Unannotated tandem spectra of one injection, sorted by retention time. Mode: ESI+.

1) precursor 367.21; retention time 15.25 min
1. 199.2434   13
2. 211.1089   9
3. 212.0282   20
4. 217.0993   29
5. 261.9776   14
6. 321.1545   40
7. 326.3543   11
8. 330.9923   19
9. 349.1157   100
10. 350.3348   10

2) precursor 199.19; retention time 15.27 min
1. 82.9155   24
2. 83.8731   17
3. 95.9521   14
4. 96.9573   18
5. 98.0849   18
6. 108.0883   18
7. 122.0847   17
8. 157.9689   100
9. 171.0238   19
10. 181.0658   63

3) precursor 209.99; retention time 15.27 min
1. 127.0479   64
2. 153.1548   12
3. 164.0814   7
4. 168.8886   100
5. 181.0165   9
6. 191.0628   23
7. 192.0176   23
8. 193.1080   7
9. 194.2428   23
10. 201.0597   36

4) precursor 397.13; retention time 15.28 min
1. 267.1648   3
2. 303.0305   13
3. 327.8999   4
4. 351.0590   4
5. 351.9024   8
6. 361.0934   6
7. 364.9958   3
8. 367.0689   21
9. 379.1758   4
10. 397.1352   100

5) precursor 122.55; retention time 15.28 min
1. 66.9167   4
2. 93.9780   60
3. 95.0615   72
4. 101.9977   20
5. 104.9784   100

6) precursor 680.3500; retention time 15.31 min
1. 321.2140   100
2. 402.2214   16
3. 483.3102   59
4. 634.1353   12
5. 643.3274   21
6. 645.3968   13
7. 649.5970   18
8. 661.3941   28
9. 662.1739   32
10. 662.8000   31

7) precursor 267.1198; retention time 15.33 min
1. 136.1025   18
2. 185.9665   27
3. 210.1156   17
4. 221.9611   15
5. 222.9499   26
6. 223.9263   20
7. 225.2523   38
8. 226.7401   56
9. 247.1072   44
10. 250.0354   100

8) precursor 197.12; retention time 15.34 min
1. 106.9808   9
2. 134.9906   43
3. 151.0672   6
4. 155.0007   11
5. 155.9734   10
6. 160.9953   19
7. 164.9447   3
8. 167.9845   3
9. 169.0269   6
10. 179.0135   100

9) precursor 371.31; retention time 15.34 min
1. 110.8824   17
2. 129.0276   29
3. 146.9682   42
4. 241.0065   14
5. 258.9490   100
6. 318.2458   13
7. 344.2947   15
8. 353.0880   23
9. 354.2010   9
10. 362.0415   19

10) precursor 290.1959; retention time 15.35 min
1. 178.9895   14
2. 218.9358   13
3. 231.1931   29
4. 235.0992   18
5. 237.1945   15
6. 244.9710   78
7. 246.0732   53
8. 250.0335   49
9. 273.1254   100
10. 274.1222   18

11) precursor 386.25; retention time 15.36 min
1. 291.9859   40
2. 315.2254   40
3. 332.8719   56
4. 344.3769   100
5. 350.1166   48
6. 351.3711   77
7. 367.3907   41
8. 368.0885   47
9. 369.0026   55
10. 377.2142   38

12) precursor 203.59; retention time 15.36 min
1. 90.8987   17
2. 143.0035   52
3. 159.0592   43
4. 169.0337   40
5. 175.1365   17
6. 176.1599   19
7. 184.9394   88
8. 186.9638   100
9. 193.9946   26
10. 194.8056   22

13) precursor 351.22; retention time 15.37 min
1. 212.1323   13
2. 233.2055   4
3. 244.9364   5
4. 287.1965   5
5. 291.2628   9
6. 297.2168   7
7. 305.1165   15
8. 315.2455   34
9. 333.1934   100
10. 342.2011   7

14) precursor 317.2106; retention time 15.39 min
1. 181.0464   4
2. 185.1919   5
3. 187.0882   4
4. 201.0370   8
5. 203.0803   5
6. 205.0954   11
7. 215.1171   7
8. 263.2581   6
9. 281.2655   15
10. 299.2176   100

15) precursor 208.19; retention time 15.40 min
1. 134.1285   4
2. 136.0117   100
3. 148.9831   8
4. 162.0457   16
5. 164.0182   5
6. 166.9044   20
7. 180.0261   49
8. 185.1186   5
9. 190.1147   7
10. 191.1478   8

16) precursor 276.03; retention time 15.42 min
1. 215.1260   17
2. 216.0093   26
3. 230.0657   13
4. 234.8838   100
5. 238.0650   7
6. 245.0807   6
7. 247.2749   8
8. 255.0278   9
9. 257.0031   23
10. 258.0106   27

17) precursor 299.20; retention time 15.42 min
1. 185.0536   21
2. 197.1397   26
3. 211.2357   15
4. 213.2124   10
5. 225.1808   14
6. 239.2114   29
7. 253.0507   48
8. 257.0898   13
9. 263.1882   44
10. 281.1839   100

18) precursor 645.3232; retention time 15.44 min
1. 415.3189   11
2. 512.1461   95
3. 513.3761   12
4. 544.0479   18
5. 585.1572   14
6. 599.4949   9
7. 603.4583   8
8. 613.2184   100
9. 614.0405   8
10. 627.0269   66

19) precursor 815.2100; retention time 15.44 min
1. 270.9643   12
2. 734.9524   100
3. 756.5000   5
4. 779.0661   92
5. 797.3163   24

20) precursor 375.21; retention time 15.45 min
1. 223.0519   10
2. 303.3054   4
3. 339.2214   24
4. 356.0949   3
5. 357.2068   100
6. 366.3718   3

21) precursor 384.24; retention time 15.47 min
1. 203.2095   32
2. 217.0372   23
3. 221.0599   26
4. 279.0474   42
5. 331.1237   74
6. 335.1648   26
7. 347.8405   26
8. 352.1720   30
9. 366.0379   65
10. 367.2417   100

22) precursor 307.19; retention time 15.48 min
1. 144.9757   6
2. 154.9785   11
3. 207.0697   6
4. 221.0831   7
5. 225.2619   4
6. 232.9981   6
7. 260.9794   5
8. 271.1017   10
9. 289.1212   100
10. 289.9890   27

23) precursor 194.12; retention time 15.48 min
1. 99.8868   6
2. 135.0170   29
3. 151.9598   6
4. 152.8719   100
5. 165.9934   6
6. 170.8381   6
7. 176.0896   7
8. 181.9427   3

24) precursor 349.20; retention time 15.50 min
1. 120.9902   7
2. 229.2349   7
3. 277.1804   7
4. 291.2368   5
5. 295.1384   12
6. 303.3282   5
7. 304.9626   15
8. 313.0542   26
9. 321.7659   6
10. 331.1788   100

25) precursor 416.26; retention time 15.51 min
1. 171.1882   8
2. 227.9011   12
3. 271.8165   11
4. 327.3191   10
5. 345.3164   11
6. 362.8424   18
7. 370.7312   11
8. 381.1017   40
9. 398.1994   33
10. 398.9718   100

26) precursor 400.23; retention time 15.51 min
1. 171.0401   28
2. 173.0072   15
3. 197.1579   15
4. 213.2279   16
5. 310.0724   27
6. 329.2562   26
7. 347.1786   45
8. 365.0446   100
9. 382.1606   86
10. 388.2747   22

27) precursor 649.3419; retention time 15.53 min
1. 278.8318   17
2. 385.3938   18
3. 412.3687   18
4. 425.1364   34
5. 463.9559   11
6. 541.4048   13
7. 611.9054   34
8. 613.0876   100
9. 618.3072   45
10. 631.1223   73

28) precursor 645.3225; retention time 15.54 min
1. 220.9444   51
2. 249.1987   27
3. 253.1162   100
4. 352.0997   56
5. 469.3330   26
6. 545.1215   24
7. 578.1040   56
8. 594.4843   60
9. 628.0374   29
10. 634.4295   69

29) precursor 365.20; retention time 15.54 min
1. 217.0817   15
2. 231.1733   11
3. 249.1018   14
4. 301.2991   12
5. 311.2162   25
6. 318.9932   9
7. 323.6756   13
8. 329.1554   71
9. 337.1463   9
10. 347.1090   100

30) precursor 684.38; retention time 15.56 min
1. 224.2693   97
2. 261.0793   51
3. 341.2010   36
4. 355.1100   98
5. 434.3629   100
6. 522.9627   24
7. 566.3991   34
8. 648.5162   45
9. 666.1982   48
10. 667.1538   51

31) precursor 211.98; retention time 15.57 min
1. 118.8736   4
2. 152.1087   4
3. 170.0210   100
4. 170.8295   34
5. 173.7987   8
6. 182.9727   3
7. 193.0367   4
8. 194.1105   13
9. 195.0715   6

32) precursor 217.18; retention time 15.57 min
1. 72.9731   26
2. 127.1126   16
3. 129.1019   21
4. 142.9888   15
5. 170.9339   21
6. 173.0116   18
7. 174.9983   21
8. 175.8811   100
9. 196.1695   16
10. 199.0672   38

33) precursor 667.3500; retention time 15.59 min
1. 264.8849   10
2. 325.3815   6
3. 338.9784   10
4. 405.3340   9
5. 467.3446   9
6. 513.2762   100
7. 575.3068   15
8. 609.1414   6
9. 621.2236   6
10. 649.3613   24

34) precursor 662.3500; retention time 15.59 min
1. 369.3893   36
2. 437.1192   17
3. 541.1633   43
4. 544.0698   23
5. 586.9845   32
6. 593.4535   14
7. 609.1231   15
8. 616.4500   16
9. 626.1176   20
10. 644.4482   100

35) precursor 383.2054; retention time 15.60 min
1. 159.1151   14
2. 231.0702   32
3. 271.1463   18
4. 293.2448   28
5. 329.2238   50
6. 339.2160   16
7. 342.1512   13
8. 347.0844   100
9. 362.7945   14
10. 365.1386   61

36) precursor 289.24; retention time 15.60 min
1. 161.0863   14
2. 189.0570   19
3. 229.1034   24
4. 231.0476   35
5. 233.0812   14
6. 243.0196   17
7. 247.1068   17
8. 247.8963   33
9. 253.2230   21
10. 271.0160   100

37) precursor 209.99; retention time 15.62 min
1. 127.0909   54
2. 135.8282   7
3. 152.9703   10
4. 154.1049   16
5. 168.8166   100
6. 181.1657   6
7. 191.1000   9
8. 192.0429   20
9. 193.0426   8
10. 194.0954   17

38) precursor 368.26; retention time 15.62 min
1. 200.0049   9
2. 297.1043   4
3. 315.2663   8
4. 327.0048   11
5. 333.0280   18
6. 350.1272   23
7. 351.0880   100
8. 352.0412   5

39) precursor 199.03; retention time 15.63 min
1. 80.9707   35
2. 82.9015   90
3. 92.9608   36
4. 94.9885   48
5. 96.9889   100
6. 106.9795   58
7. 110.9653   42
8. 121.0543   43
9. 157.9657   59
10. 181.0405   47

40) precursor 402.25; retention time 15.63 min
1. 187.0251   34
2. 214.1576   29
3. 228.1230   29
4. 331.1100   100
5. 349.0562   79
6. 357.0563   33
7. 359.4300   25
8. 366.9998   31
9. 383.9821   56
10. 385.1231   57

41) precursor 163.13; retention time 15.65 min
1. 88.9573   11
2. 90.9605   8
3. 100.9428   5
4. 106.9324   52
5. 116.8965   5
6. 119.1409   4
7. 119.8398   4
8. 120.9253   100
9. 135.1728   7
10. 144.9561   21

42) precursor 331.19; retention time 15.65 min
1. 150.9998   39
2. 185.2014   10
3. 187.1737   9
4. 217.0243   9
5. 271.2805   16
6. 277.2410   12
7. 285.2749   10
8. 295.0624   19
9. 313.1136   100
10. 331.1945   11

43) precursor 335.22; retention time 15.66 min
1. 148.8729   18
2. 204.9835   20
3. 251.2478   9
4. 253.2444   17
5. 261.1284   10
6. 287.0940   13
7. 288.9286   13
8. 299.2494   36
9. 317.2390   100
10. 317.9991   13

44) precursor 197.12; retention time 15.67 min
1. 106.9559   4
2. 134.9920   52
3. 155.1510   3
4. 161.0024   12
5. 179.0211   100

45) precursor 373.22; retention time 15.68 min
1. 225.0327   8
2. 255.0759   7
3. 301.0760   8
4. 313.1560   100
5. 314.3262   19
6. 318.3420   9
7. 327.3848   7
8. 328.3011   9
9. 355.2479   46
10. 356.3066   9

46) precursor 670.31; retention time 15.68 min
1. 426.0000   16
2. 574.1668   46
3. 576.0272   39
4. 598.3602   43
5. 599.0293   100
6. 623.7837   49
7. 634.3068   88
8. 635.1797   86
9. 651.3369   100
10. 652.2816   25

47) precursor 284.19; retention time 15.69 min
1. 149.0624   37
2. 171.2162   68
3. 179.1614   100
4. 202.2199   81
5. 228.2392   49
6. 239.1055   37
7. 247.1017   58
8. 265.1858   40
9. 266.2023   89
10. 267.1242   42

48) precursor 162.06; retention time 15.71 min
1. 71.9186   4
2. 118.8800   52
3. 119.8647   100
4. 130.0408   4
5. 137.9066   6
6. 143.9284   5
7. 145.0064   4

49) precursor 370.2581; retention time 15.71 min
1. 128.9594   47
2. 146.9845   65
3. 258.8965   100
4. 299.1907   18
5. 300.1014   19
6. 318.1343   81
7. 329.8436   17
8. 335.1592   15
9. 353.1705   30
10. 354.0892   20

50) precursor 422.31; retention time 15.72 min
1. 151.9538   9
2. 161.0887   10
3. 204.0788   12
4. 288.2881   12
5. 386.9970   27
6. 390.2155   9
7. 395.3216   15
8. 403.4872   9
9. 404.1758   100
10. 405.1806   56

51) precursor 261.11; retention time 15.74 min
1. 121.0091   12
2. 133.1297   4
3. 136.9967   8
4. 179.0404   73
5. 201.0147   100
6. 218.9917   37
7. 232.9284   3
8. 242.9808   8

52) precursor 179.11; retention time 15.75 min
1. 82.8745   10
2. 90.9461   8
3. 95.0634   7
4. 107.0629   6
5. 108.9928   8
6. 118.9881   26
7. 120.9070   100
8. 132.9917   20
9. 136.9246   82
10. 161.1017   35

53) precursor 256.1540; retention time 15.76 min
1. 179.0364   23
2. 179.9844   100
3. 197.2050   4
4. 210.9800   5
5. 216.0432   5
6. 228.1851   6
7. 229.0997   11
8. 239.2672   19
9. 239.9795   11
10. 242.1904   7

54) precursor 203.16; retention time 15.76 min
1. 121.0118   5
2. 144.9602   4
3. 147.0267   4
4. 156.9693   7
5. 161.0455   35
6. 161.9190   10
7. 171.0858   8
8. 175.1310   10
9. 184.9737   100
10. 187.8449   4

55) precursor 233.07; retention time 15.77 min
1. 151.0878   3
2. 154.9405   11
3. 173.0898   3
4. 191.1174   4
5. 200.9555   100
6. 215.0817   11
7. 215.9648   7
8. 219.1219   6

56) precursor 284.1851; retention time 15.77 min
1. 151.0272   13
2. 223.1144   10
3. 240.2459   17
4. 243.0477   77
5. 248.8204   15
6. 253.0551   10
7. 255.9801   9
8. 257.1253   13
9. 267.1774   100
10. 268.1656   8

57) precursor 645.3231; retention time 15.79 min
1. 298.2026   12
2. 365.1100   7
3. 453.0376   8
4. 543.3171   20
5. 563.0087   21
6. 577.5824   13
7. 579.3929   19
8. 608.9838   37
9. 627.2139   100
10. 627.8175   15

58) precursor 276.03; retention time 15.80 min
1. 155.0450   8
2. 160.1258   9
3. 215.1287   42
4. 234.8266   100
5. 248.1585   11
6. 255.2964   11
7. 257.2267   16
8. 258.1875   19
9. 259.0980   17
10. 261.1945   10

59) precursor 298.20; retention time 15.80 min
1. 111.0272   10
2. 128.9839   20
3. 199.2507   8
4. 227.0201   23
5. 245.0835   21
6. 256.8700   22
7. 263.1424   100
8. 279.2788   7
9. 280.1986   19
10. 281.2255   9

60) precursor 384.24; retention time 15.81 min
1. 185.1905   20
2. 199.0690   21
3. 277.3260   22
4. 295.2726   43
5. 313.1553   100
6. 331.1999   65
7. 338.8427   17
8. 366.1812   31
9. 366.8548   29
10. 367.3732   42

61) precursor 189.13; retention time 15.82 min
1. 119.1071   8
2. 142.9977   7
3. 145.0010   36
4. 147.0030   59
5. 147.8674   11
6. 155.9646   8
7. 156.9513   20
8. 159.0204   24
9. 161.0621   11
10. 171.0719   100

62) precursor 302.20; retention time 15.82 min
1. 240.2944   100
2. 241.1676   12
3. 267.0054   6
4. 284.0673   15
5. 285.0284   37

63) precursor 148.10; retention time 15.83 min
1. 89.9823   24
2. 90.9698   17
3. 104.0183   46
4. 106.0780   100
5. 120.0404   79
6. 130.0635   58

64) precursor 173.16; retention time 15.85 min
1. 99.8978   17
2. 116.9897   16
3. 130.1072   100
4. 131.8747   90
5. 144.9202   5
6. 149.9030   3
7. 155.0374   8
8. 155.9904   41

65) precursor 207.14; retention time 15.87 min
1. 122.9967   42
2. 130.9970   7
3. 133.0219   5
4. 145.0073   8
5. 147.0163   55
6. 151.0458   4
7. 160.9838   18
8. 165.1543   4
9. 171.1719   24
10. 189.0639   100

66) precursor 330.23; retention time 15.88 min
1. 249.0943   7
2. 266.9585   100
3. 270.1676   12
4. 284.9516   57
5. 312.1236   21
6. 313.2958   5

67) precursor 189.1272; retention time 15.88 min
1. 146.1036   14
2. 147.0093   5
3. 148.1244   39
4. 148.9889   13
5. 158.0056   5
6. 159.9740   11
7. 162.1028   6
8. 172.0445   100
9. 172.8590   6
10. 175.0816   8

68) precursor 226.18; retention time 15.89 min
1. 121.0747   8
2. 134.0632   9
3. 134.9778   24
4. 145.0377   8
5. 153.0310   27
6. 163.1826   34
7. 170.1797   35
8. 181.0295   17
9. 184.9182   50
10. 208.1475   100

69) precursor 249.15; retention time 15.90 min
1. 125.0906   9
2. 133.0500   8
3. 137.1324   15
4. 175.1985   8
5. 185.0065   24
6. 193.0400   20
7. 203.1068   31
8. 213.0989   42
9. 221.1322   8
10. 231.1039   100

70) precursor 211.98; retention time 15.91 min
1. 93.9068   4
2. 119.1013   4
3. 152.0967   5
4. 166.0530   4
5. 170.0624   100
6. 170.8374   28
7. 175.9466   10
8. 192.8807   4
9. 194.0345   17
10. 195.0588   4

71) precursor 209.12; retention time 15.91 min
1. 119.0556   5
2. 126.9966   31
3. 131.0052   6
4. 145.0709   6
5. 147.1029   6
6. 163.1086   14
7. 167.1059   13
8. 173.1544   16
9. 181.0124   9
10. 191.0455   100

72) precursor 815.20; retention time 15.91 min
1. 432.0000   5
2. 491.2367   46
3. 523.2599   37
4. 712.9703   66
5. 718.6904   100
6. 769.2299   44
7. 796.7093   68

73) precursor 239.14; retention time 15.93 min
1. 132.9885   7
2. 152.9918   10
3. 179.0941   20
4. 181.1247   8
5. 193.0857   11
6. 197.0971   27
7. 203.1251   23
8. 206.9719   7
9. 219.0851   8
10. 221.0247   100

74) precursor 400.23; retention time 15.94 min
1. 128.9668   24
2. 147.0890   18
3. 189.0683   13
4. 219.2760   11
5. 311.1277   13
6. 341.3532   15
7. 347.3952   20
8. 365.0688   100
9. 381.8719   54
10. 383.1372   39

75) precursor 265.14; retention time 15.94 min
1. 100.0899   11
2. 159.1994   7
3. 190.8995   6
4. 201.0185   5
5. 205.1637   3
6. 218.9931   13
7. 220.1925   7
8. 223.0802   11
9. 229.1966   14
10. 247.0541   100

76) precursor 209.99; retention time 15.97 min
1. 127.1632   52
2. 151.1138   8
3. 153.1080   5
4. 168.0100   25
5. 168.8212   100
6. 173.9227   22
7. 181.0901   14
8. 191.0267   24
9. 192.2299   27
10. 194.1531   13

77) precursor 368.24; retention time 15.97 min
1. 215.1079   16
2. 261.2109   44
3. 269.2304   22
4. 279.2388   23
5. 297.1298   83
6. 315.1812   100
7. 333.0568   55
8. 349.2650   19
9. 350.1332   50
10. 351.1330   38

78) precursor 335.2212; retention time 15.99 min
1. 149.0586   5
2. 205.0707   4
3. 215.1613   4
4. 223.0991   5
5. 259.0529   8
6. 261.0049   5
7. 263.2232   8
8. 281.1552   15
9. 299.1733   70
10. 317.1470   100

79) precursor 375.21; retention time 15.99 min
1. 231.0422   10
2. 259.1584   36
3. 299.3322   7
4. 307.0001   9
5. 314.3643   8
6. 317.2753   14
7. 333.2536   7
8. 339.2334   9
9. 356.0966   15
10. 357.1870   100

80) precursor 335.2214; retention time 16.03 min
1. 206.2526   7
2. 238.0795   10
3. 282.1240   18
4. 291.0854   8
5. 294.7769   9
6. 300.2739   19
7. 301.0646   7
8. 308.0682   5
9. 318.0931   100
10. 319.1682   13

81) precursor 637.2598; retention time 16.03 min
1. 304.0858   10
2. 391.9502   16
3. 429.5110   19
4. 490.2834   11
5. 579.3306   30
6. 580.0764   10
7. 593.2616   15
8. 601.1303   38
9. 618.7415   57
10. 619.4382   100

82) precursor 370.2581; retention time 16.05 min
1. 128.9919   24
2. 146.8717   18
3. 238.0246   11
4. 259.1509   36
5. 264.2442   9
6. 300.2386   44
7. 316.9974   9
8. 318.1408   100
9. 335.9798   49
10. 353.1574   36

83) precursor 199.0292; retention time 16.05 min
1. 68.9402   50
2. 80.8968   53
3. 82.9032   100
4. 92.9265   47
5. 94.9655   53
6. 96.9658   93
7. 106.9804   51
8. 120.9717   58
9. 157.8889   55
10. 181.0611   55

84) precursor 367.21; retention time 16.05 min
1. 174.9385   9
2. 251.2811   7
3. 303.7979   8
4. 313.1086   8
5. 316.9926   8
6. 321.3758   15
7. 322.2455   10
8. 331.1184   58
9. 349.0249   100
10. 357.6515   11

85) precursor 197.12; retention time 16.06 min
1. 107.0003   5
2. 133.0640   4
3. 135.0345   51
4. 140.9618   5
5. 155.0437   7
6. 155.9695   5
7. 161.0115   13
8. 169.1480   3
9. 178.9801   100

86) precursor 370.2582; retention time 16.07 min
1. 219.1412   8
2. 237.0130   12
3. 263.1724   16
4. 277.0527   10
5. 281.1882   20
6. 299.1901   52
7. 317.1659   100
8. 334.3259   4
9. 335.0889   54
10. 352.1774   14

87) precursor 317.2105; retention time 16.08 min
1. 187.0011   7
2. 197.1917   5
3. 201.1541   5
4. 215.2183   6
5. 227.1299   6
6. 229.1797   6
7. 245.0663   15
8. 263.1345   27
9. 281.1281   35
10. 299.1335   100

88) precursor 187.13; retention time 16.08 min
1. 87.9959   39
2. 108.9173   54
3. 110.9284   14
4. 114.9233   14
5. 124.9509   23
6. 126.9467   65
7. 142.9725   21
8. 145.8536   100
9. 154.9653   18
10. 169.0088   89

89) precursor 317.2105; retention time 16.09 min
1. 185.9937   8
2. 204.1918   7
3. 244.0819   15
4. 246.0831   11
5. 254.1523   11
6. 264.2794   26
7. 273.0578   9
8. 282.1596   48
9. 300.0867   100
10. 300.9217   9

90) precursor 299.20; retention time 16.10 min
1. 185.1449   12
2. 197.1000   11
3. 199.0818   14
4. 215.1285   10
5. 225.1308   10
6. 229.1622   18
7. 239.1422   17
8. 253.1715   18
9. 263.1475   58
10. 281.2368   100

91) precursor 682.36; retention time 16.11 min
1. 323.1067   45
2. 329.1402   22
3. 352.9873   25
4. 415.1768   12
5. 417.1974   15
6. 485.3222   100
7. 502.5991   13
8. 646.3039   18
9. 647.2275   30
10. 649.9889   13

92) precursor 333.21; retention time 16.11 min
1. 177.1040   6
2. 188.9860   9
3. 205.0547   10
4. 213.2279   6
5. 217.1077   7
6. 255.2194   8
7. 259.0227   10
8. 279.2162   18
9. 297.0677   32
10. 315.0809   100

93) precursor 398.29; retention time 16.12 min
1. 161.0890   28
2. 169.1948   30
3. 213.0890   26
4. 299.3262   100
5. 317.1737   98
6. 334.9520   41
7. 344.9388   30
8. 362.8578   53
9. 380.0251   88
10. 380.8042   52

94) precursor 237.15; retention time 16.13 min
1. 153.1912   5
2. 159.0276   15
3. 163.0481   4
4. 173.1641   5
5. 177.1013   6
6. 180.9491   11
7. 183.1219   24
8. 195.0210   5
9. 201.0425   28
10. 219.0151   100

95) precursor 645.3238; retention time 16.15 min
1. 279.1974   26
2. 391.4185   24
3. 410.7446   68
4. 416.4049   33
5. 432.1667   31
6. 496.2497   39
7. 509.1335   33
8. 529.1027   27
9. 613.0938   30
10. 627.3400   100

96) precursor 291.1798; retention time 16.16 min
1. 145.0000   4
2. 163.0292   26
3. 173.1070   5
4. 217.0089   37
5. 255.0437   10
6. 272.1727   3
7. 272.9654   100

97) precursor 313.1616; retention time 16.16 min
1. 185.0765   100
2. 237.1309   4
3. 239.1888   6
4. 249.1025   3
5. 255.2408   6
6. 267.0966   6
7. 271.2119   12
8. 277.2507   8
9. 295.2108   21
10. 296.2225   4

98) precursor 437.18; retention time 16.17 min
1. 292.7278   3
2. 301.1441   3
3. 356.3752   3
4. 366.7813   4
5. 378.0565   3
6. 391.0392   100
7. 392.1962   21
8. 418.2687   4
9. 419.1093   13
10. 419.7138   3

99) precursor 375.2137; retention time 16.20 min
1. 180.1302   11
2. 253.3128   8
3. 259.2094   33
4. 260.1301   11
5. 277.1540   22
6. 278.1246   14
7. 305.1453   45
8. 316.3633   10
9. 357.1503   100
10. 358.2040   54

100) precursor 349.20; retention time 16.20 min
1. 149.1954   8
2. 201.2142   5
3. 203.0898   5
4. 249.0655   7
5. 251.1446   6
6. 277.0903   5
7. 295.2875   16
8. 305.2074   5
9. 313.0990   49
10. 331.1505   100

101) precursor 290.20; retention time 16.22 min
1. 229.1256   17
2. 230.2254   16
3. 230.9458   19
4. 232.1018   35
5. 234.0387   22
6. 245.0964   100
7. 248.0921   13
8. 262.1938   37
9. 271.8966   42
10. 280.8018   13

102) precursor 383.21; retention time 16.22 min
1. 181.1416   12
2. 213.2630   20
3. 228.9440   24
4. 287.1975   15
5. 323.2460   43
6. 326.8932   14
7. 346.7191   15
8. 347.2493   34
9. 365.1871   100
10. 366.1522   33

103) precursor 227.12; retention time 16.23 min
1. 96.9906   14
2. 112.9925   7
3. 140.9573   33
4. 158.8922   45
5. 169.1599   10
6. 177.2039   13
7. 191.2119   10
8. 195.1666   12
9. 206.1720   9
10. 209.0421   100

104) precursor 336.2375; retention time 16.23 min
1. 133.9771   15
2. 227.2446   23
3. 233.0571   21
4. 235.0389   62
5. 277.1446   17
6. 292.0910   93
7. 299.3227   22
8. 301.3382   28
9. 305.0182   44
10. 319.0111   100

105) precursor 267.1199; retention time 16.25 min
1. 161.1418   9
2. 184.9356   18
3. 207.1432   16
4. 211.1730   7
5. 223.1381   13
6. 224.8923   7
7. 231.0931   9
8. 249.0904   100
9. 251.0013   14
10. 252.1907   10

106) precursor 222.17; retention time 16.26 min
1. 118.9764   9
2. 163.1883   6
3. 172.1464   10
4. 178.0674   13
5. 180.1175   3
6. 180.8649   41
7. 190.0771   5
8. 194.0983   7
9. 204.0454   16
10. 205.0357   100

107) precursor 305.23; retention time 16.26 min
1. 140.9902   4
2. 154.9265   4
3. 159.0241   6
4. 172.9233   8
5. 233.0218   3
6. 245.0335   33
7. 251.1946   40
8. 263.2056   5
9. 269.1017   100
10. 286.9828   97

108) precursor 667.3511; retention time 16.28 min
1. 317.8192   31
2. 428.6726   90
3. 505.2523   100
4. 513.2421   81
5. 575.5751   32
6. 584.8231   30
7. 597.3483   18
8. 630.4031   38
9. 649.1786   35
10. 658.1334   56

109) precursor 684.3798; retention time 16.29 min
1. 325.3793   26
2. 429.1733   38
3. 484.4477   18
4. 486.8746   39
5. 487.5420   100
6. 568.4811   17
7. 576.5527   24
8. 613.9788   65
9. 628.1823   21
10. 666.3460   51

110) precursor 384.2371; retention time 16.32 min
1. 267.0340   18
2. 277.2467   19
3. 277.7702   25
4. 295.2005   36
5. 299.0780   12
6. 313.2029   46
7. 331.0185   98
8. 348.9281   100
9. 365.9162   26
10. 367.0084   50

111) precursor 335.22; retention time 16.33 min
1. 197.0889   8
2. 204.8056   5
3. 261.2091   5
4. 275.0116   5
5. 277.0289   12
6. 280.9743   13
7. 287.1135   6
8. 289.1430   19
9. 299.1574   55
10. 317.1575   100

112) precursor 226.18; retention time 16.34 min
1. 120.9533   5
2. 134.1116   3
3. 134.9454   13
4. 144.9988   11
5. 163.0276   24
6. 181.0235   7
7. 184.9822   13
8. 208.1601   100

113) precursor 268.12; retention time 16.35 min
1. 128.0645   13
2. 129.9528   11
3. 211.8732   17
4. 223.1214   25
5. 224.1243   11
6. 226.8508   51
7. 247.2474   21
8. 250.1970   59
9. 251.2410   19
10. 268.1166   100

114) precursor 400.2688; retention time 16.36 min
1. 217.2093   20
2. 297.1513   59
3. 311.0489   23
4. 315.0775   40
5. 329.1918   61
6. 333.1819   31
7. 347.0565   100
8. 365.0898   73
9. 382.1793   71
10. 383.0424   57

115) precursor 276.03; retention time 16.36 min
1. 215.0347   87
2. 216.1672   91
3. 230.2026   21
4. 231.0785   18
5. 235.2064   19
6. 244.9868   40
7. 247.0225   54
8. 257.1979   37
9. 258.1323   100
10. 259.0079   31

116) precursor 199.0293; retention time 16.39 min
1. 68.8964   53
2. 80.8929   50
3. 83.0160   96
4. 92.9729   41
5. 95.0414   65
6. 96.9431   92
7. 106.9818   51
8. 121.0259   57
9. 157.9186   100
10. 181.0227   50

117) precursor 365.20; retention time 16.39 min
1. 186.9231   8
2. 216.9913   31
3. 231.0759   18
4. 249.0932   11
5. 297.2997   12
6. 301.3079   9
7. 311.0654   10
8. 315.2797   14
9. 329.1912   60
10. 347.1016   100

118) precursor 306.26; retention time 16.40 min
1. 144.9359   16
2. 277.1375   3
3. 288.1891   10
4. 288.9586   100

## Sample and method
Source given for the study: sea water
Instrument: TSQ Vantage (Thermo Scientific)
Run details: setting: coastal bay, surface water; method: reverse phase LC, TSQ Vantage SRM, ESI; material: surface seawater
Data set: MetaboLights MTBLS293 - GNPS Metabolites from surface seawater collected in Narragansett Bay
